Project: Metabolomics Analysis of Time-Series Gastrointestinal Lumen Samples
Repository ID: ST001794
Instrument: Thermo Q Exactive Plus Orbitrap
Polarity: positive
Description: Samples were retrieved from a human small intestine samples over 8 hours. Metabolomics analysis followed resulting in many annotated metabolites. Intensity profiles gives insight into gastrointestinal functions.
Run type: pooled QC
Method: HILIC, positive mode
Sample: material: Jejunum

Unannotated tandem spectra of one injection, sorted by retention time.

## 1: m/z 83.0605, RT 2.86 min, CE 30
56.050;2 83.061;100

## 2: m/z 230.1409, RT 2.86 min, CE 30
82.065;1 124.088;3 159.043;2 230.141;100

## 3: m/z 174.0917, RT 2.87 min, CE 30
174.092;100 174.127;7

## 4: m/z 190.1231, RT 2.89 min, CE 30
53.067;1 190.123;100

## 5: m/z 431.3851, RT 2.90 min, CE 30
83.086;88 85.873;88 202.790;100 312.296;99

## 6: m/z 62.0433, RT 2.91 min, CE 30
62.037;61 62.043;100

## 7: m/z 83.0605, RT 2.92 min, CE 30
56.050;2 83.061;100

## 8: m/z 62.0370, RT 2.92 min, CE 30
62.037;58 62.043;100

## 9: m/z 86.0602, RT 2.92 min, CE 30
86.060;100 86.096;14

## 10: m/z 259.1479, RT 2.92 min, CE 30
86.097;8 200.956;6 214.108;100

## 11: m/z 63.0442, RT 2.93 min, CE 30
59.373;2 63.044;100

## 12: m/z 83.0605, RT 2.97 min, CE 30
56.050;2 83.061;100

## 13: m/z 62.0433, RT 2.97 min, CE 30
62.037;69 62.043;100

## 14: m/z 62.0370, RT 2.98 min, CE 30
62.037;72 62.043;100

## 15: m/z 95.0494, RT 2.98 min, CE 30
67.055;48 95.049;100

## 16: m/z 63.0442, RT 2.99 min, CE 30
54.034;3 58.491;3 60.916;3 63.044;100

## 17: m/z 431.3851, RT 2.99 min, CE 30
81.069;74 95.085;93 123.067;68 228.195;100 304.172;77

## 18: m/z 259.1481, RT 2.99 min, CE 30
76.930;9 193.897;10 204.083;8 214.108;100 259.151;11

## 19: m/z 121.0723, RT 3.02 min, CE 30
50.981;100

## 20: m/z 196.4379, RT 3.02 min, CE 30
81.070;82 84.045;100 95.086;86

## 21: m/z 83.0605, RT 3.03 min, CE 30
56.050;2 83.061;100

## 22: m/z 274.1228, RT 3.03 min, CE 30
61.040;100 141.000;11 158.027;31 214.090;26

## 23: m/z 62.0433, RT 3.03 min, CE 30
56.544;5 62.043;100

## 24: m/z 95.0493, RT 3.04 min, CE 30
67.054;27 95.049;100

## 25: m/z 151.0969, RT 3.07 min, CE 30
89.060;100

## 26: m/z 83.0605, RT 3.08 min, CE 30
56.050;2 83.061;100

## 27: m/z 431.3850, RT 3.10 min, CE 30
59.023;30 72.044;35 76.040;34 81.070;63 83.085;39 85.028;35 95.085;100 97.101;48 109.101;54 121.101;38 163.990;33 216.830;28 273.142;32 345.905;34 422.020;35

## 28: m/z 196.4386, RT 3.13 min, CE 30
81.070;77 84.045;100 95.086;88

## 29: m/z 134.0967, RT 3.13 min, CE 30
56.791;2 82.375;2 97.792;2 134.097;100

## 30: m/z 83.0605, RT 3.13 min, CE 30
56.050;2 83.061;100
